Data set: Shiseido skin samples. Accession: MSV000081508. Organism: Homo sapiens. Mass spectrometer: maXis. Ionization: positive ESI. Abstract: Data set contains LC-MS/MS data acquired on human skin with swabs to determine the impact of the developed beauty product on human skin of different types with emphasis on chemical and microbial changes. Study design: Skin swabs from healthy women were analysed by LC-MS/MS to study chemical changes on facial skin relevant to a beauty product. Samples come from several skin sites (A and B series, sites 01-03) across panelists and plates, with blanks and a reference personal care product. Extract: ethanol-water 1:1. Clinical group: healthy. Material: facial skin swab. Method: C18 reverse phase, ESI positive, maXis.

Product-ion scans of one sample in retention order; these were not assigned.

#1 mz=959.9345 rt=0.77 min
838.674	100
828.518	74
713.956	63
892.055	56
958.016	55
822.632	51
601.946	49
588.013	19
750.437	19
794.055	18

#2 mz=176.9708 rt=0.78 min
125.003	100
117.929	78
158.962	46
169.944	41
106.989	37
77.916	10

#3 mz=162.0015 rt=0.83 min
143.995	100
84.959	77
144.999	41
120.979	31
125.984	23
102.968	15

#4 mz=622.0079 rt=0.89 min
540.016	100
393.973	69
250.904	57
373.922	50
414.365	47
245.934	47
254.924	46
351.972	44
269.937	43
228.983	42
309.961	40
186.956	39
223.940	38
263.068	38

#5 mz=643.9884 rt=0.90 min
359.877	100
512.776	86
397.855	79
609.705	77
522.861	69
635.901	58
566.835	52
583.471	35
458.863	31
625.781	22

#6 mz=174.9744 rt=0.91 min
140.964	100
156.969	86
157.962	77
151.935	71
130.033	59
125.001	16

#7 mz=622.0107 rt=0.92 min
207.948	100
475.996	92
540.014	90
229.921	82
314.961	75
185.024	72
336.818	68
268.983	60
227.924	59
560.032	59
274.941	55
529.226	55
334.927	54
477.994	51

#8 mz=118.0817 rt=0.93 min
118.086	100
118.043	15
118.346	5

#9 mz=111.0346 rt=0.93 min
97.031	100
105.013	61
79.016	57
106.023	46
102.071	8

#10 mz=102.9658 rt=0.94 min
88.018	100
84.958	94
102.969	50

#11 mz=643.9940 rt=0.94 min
543.866	100
641.471	74
510.765	70
562.867	70
598.800	70
527.802	69
562.741	63
492.825	57
332.861	46
583.125	43
520.826	34
493.735	19

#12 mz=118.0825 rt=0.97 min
118.086	100
118.106	19

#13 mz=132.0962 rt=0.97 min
86.095	100
113.965	34
106.731	10

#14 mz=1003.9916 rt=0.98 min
944.001	100
944.990	48
241.900	7
892.019	5
873.942	5
946.015	4
918.060	4
840.988	4
816.627	4
977.116	4

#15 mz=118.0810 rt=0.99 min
118.084	100

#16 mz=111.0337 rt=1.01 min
99.529	100
90.523	28
98.510	21
103.034	6

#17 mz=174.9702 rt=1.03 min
158.003	100
156.969	95
114.092	89
124.975	89
138.962	70
157.972	64
159.111	64
111.902	54
160.991	49

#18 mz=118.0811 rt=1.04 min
100.022	100
101.022	83

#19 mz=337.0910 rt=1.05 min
117.091	100
209.190	91
330.388	84
332.376	82
310.931	75
321.147	74
258.902	61
317.893	61
320.018	51
335.209	22

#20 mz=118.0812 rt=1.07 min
118.084	100
83.013	13

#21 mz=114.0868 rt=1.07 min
114.091	100
114.110	20
114.054	11

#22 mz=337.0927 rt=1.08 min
256.902	100
140.986	87
327.737	77
272.889	73
277.089	65
303.064	53

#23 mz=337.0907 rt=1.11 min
308.909	100
319.213	98
304.302	29

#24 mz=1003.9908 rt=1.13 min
943.996	100
945.012	22
775.648	15
586.790	9
618.737	7
812.760	7
946.987	7
946.620	7
789.996	6
924.810	5
835.762	4

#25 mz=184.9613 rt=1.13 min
133.977	100
115.965	42
167.001	40
148.973	37
169.122	36
168.112	34
166.988	32
102.970	29
142.047	28
162.010	28
143.996	27
83.021	24
145.991	21
160.969	13

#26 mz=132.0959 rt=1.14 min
86.096	100
113.998	46

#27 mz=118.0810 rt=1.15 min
118.087	100

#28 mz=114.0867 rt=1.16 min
114.091	100
114.052	30
113.067	2

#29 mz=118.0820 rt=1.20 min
118.085	100
115.513	3

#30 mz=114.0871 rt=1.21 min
97.027	100

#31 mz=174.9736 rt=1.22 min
134.975	100
165.962	82
158.001	81
153.016	79
140.968	77
124.970	75
156.961	70
141.959	55

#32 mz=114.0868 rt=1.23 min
114.089	100
100.032	32

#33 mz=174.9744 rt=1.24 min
174.976	100
158.001	51
156.973	36
138.961	23
125.001	20
144.964	20
106.991	17
128.013	14
114.052	12
158.026	12

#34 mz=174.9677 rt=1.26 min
143.985	100
158.008	85
95.084	82
159.139	81
165.963	70
144.960	64

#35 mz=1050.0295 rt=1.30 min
129.050	100
1005.951	28
841.137	19
931.199	18
869.726	16
988.927	12
1008.870	11
1007.003	11
970.084	10
1008.936	5
897.657	5
112.070	4
606.012	4
939.665	4

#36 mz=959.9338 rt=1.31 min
691.184	100
958.010	93
789.979	72
700.725	68
958.253	63
713.726	61
622.933	52
755.856	44
809.651	41
703.677	38
476.320	28
124.116	17
396.376	17
703.177	13

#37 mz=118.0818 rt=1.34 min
118.086	100
115.503	39
100.997	26

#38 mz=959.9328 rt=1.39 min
485.758	100
943.979	87
719.621	84
846.646	77
538.823	68
958.000	68
770.712	62
833.805	61
906.047	43
538.725	39
949.987	28
363.297	21
834.378	18

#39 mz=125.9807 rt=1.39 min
106.937	100
88.950	82

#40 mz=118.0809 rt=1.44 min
118.086	100
118.065	22
118.037	19

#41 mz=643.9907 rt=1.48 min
589.317	100
375.307	79
498.437	66
569.324	65
462.806	51
564.794	33
545.501	23
502.859	18
189.131	17
292.152	16

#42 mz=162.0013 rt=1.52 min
84.958	100
143.994	90
120.982	78
153.017	49
125.984	32
144.994	29
132.975	28
121.037	22

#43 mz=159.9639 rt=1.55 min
97.968	100
148.978	81
143.997	80
141.957	40
84.957	33

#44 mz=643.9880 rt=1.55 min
311.014	100
586.792	72
625.127	69
356.814	65
337.120	53
596.922	41
590.798	34

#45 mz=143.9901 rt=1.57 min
115.964	100
84.959	93
88.022	88
124.972	79
134.981	79
102.969	73
120.021	66
128.010	63
88.951	60

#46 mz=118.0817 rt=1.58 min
118.085	100
100.021	18

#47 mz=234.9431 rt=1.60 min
198.930	100

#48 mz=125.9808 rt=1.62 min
99.000	100
108.956	38

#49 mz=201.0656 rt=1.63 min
184.968	100
102.090	67
169.990	61
84.957	53
166.952	43

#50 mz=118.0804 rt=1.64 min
100.034	100
102.052	77

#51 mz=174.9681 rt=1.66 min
156.962	100
125.979	94
143.980	77
163.064	63
157.996	61
125.014	19

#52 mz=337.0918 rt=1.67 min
297.920	100
243.905	76
216.932	72
335.177	66
329.004	58
310.914	57
290.897	56
282.880	44
318.919	28

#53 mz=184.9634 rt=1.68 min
143.998	100
184.964	37
174.981	31
162.004	28
84.960	16
125.988	15

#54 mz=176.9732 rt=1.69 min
159.966	100
158.963	90
141.955	83
157.966	55
137.030	51
146.961	46
131.973	44
158.000	30
106.961	26
161.949	9
140.968	8

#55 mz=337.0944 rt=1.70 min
220.902	100
335.226	98
320.932	82

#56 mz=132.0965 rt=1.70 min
86.092	100
113.966	90
111.040	56

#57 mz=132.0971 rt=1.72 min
86.093	100
132.101	91
113.968	61
109.055	26

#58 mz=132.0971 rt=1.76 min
86.096	100
120.022	53
113.966	35
116.002	28
122.030	7

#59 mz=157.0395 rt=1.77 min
102.969	100
120.982	73
133.977	46
138.994	39
124.974	38
125.005	25

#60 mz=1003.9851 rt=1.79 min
943.990	100
945.014	33
744.704	18
922.649	18
84.084	16
469.919	16
822.697	15
872.036	15
855.127	13
862.680	13
790.996	9
995.168	5
768.704	4

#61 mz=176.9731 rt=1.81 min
101.059	100
152.997	76
100.990	71
140.959	70
159.966	65

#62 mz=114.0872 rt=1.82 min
114.091	100
100.351	4
107.813	4

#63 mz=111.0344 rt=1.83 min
79.016	100
100.029	47
88.023	39
95.003	20

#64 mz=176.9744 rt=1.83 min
158.005	100
147.061	67
140.959	46
174.979	46
158.977	43
141.954	42
116.970	7

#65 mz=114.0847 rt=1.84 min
111.035	100
75.042	75

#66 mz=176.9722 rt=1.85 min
107.005	100
158.003	67
159.965	54
174.983	48
112.867	19

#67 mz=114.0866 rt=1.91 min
114.091	100
90.947	13

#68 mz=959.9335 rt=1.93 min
488.194	100
849.578	97
703.817	86
957.969	85
741.994	79
958.016	73
949.983	71
646.748	66
657.967	65
764.649	48
790.716	47
205.913	20
354.784	20
734.000	20

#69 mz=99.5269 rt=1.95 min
99.531	100
88.023	58
97.025	37

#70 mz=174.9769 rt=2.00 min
156.958	100
158.964	100
157.999	76
154.064	38

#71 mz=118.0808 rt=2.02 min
118.083	100
101.060	7

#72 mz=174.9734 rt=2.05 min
156.958	100
138.961	52
156.990	51
124.999	49
157.999	39
115.039	30

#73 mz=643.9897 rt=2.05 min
572.420	100
516.795	93
466.327	81
532.819	81
300.945	81
467.824	72
497.727	68
467.393	67
596.780	61
565.779	60
370.873	47
334.101	44
438.806	44
610.694	42

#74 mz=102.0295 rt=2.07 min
84.959	100

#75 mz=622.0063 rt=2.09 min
540.003	100
464.862	51
414.979	39
477.002	37
513.810	35
246.919	34
410.819	33
248.916	32
415.970	32
254.919	32
394.953	32
455.995	31
289.948	27
245.987	27

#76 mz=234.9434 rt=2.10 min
78.828	100
111.712	90

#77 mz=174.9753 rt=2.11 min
156.974	100
83.086	35
116.973	30
157.007	30
106.989	26
157.048	20
128.923	17
132.037	16

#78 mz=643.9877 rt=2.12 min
290.890	100
531.278	100
382.926	87
426.115	78
588.805	76
488.401	75
546.797	63
623.994	63
555.782	39
488.546	31
343.381	28
527.672	27
580.804	27
489.304	22

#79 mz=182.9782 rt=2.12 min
159.967	100
170.959	22
97.967	22
141.956	21
142.979	21
127.051	20
156.141	17
150.954	17
131.967	13
165.092	13
169.795	4

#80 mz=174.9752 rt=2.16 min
174.978	100
106.984	21
169.952	17

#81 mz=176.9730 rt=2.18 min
115.967	100
159.009	80
158.974	79
157.999	58
141.021	17

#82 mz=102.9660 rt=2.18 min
84.957	100
88.022	91
102.968	41
88.066	5

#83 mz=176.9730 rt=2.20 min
158.972	100
151.051	97
174.987	69
120.986	66
158.000	55
136.072	38
173.812	38
176.976	23
126.843	15

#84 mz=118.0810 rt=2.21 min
118.084	100
115.502	14
115.544	14

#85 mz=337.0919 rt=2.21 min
335.231	100
222.888	58
320.278	52
318.204	41
188.918	13
319.026	8

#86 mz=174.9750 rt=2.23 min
158.003	100
156.986	54
139.965	43
169.946	9

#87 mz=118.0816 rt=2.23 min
99.947	100
99.008	77

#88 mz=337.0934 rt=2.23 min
261.928	100
278.944	91
308.907	85
270.879	77
278.926	76
328.120	69
292.947	68
209.040	65
290.904	57
317.285	56
255.005	17

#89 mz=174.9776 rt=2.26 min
156.962	100
142.984	10

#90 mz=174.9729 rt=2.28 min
136.969	100
156.974	79
155.978	79
115.034	64
117.079	17

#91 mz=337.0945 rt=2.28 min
323.891	100
308.914	60
249.033	54
175.148	53
329.199	45
310.906	44
261.089	42
235.122	41
294.925	35
272.875	28
266.939	23
272.228	7
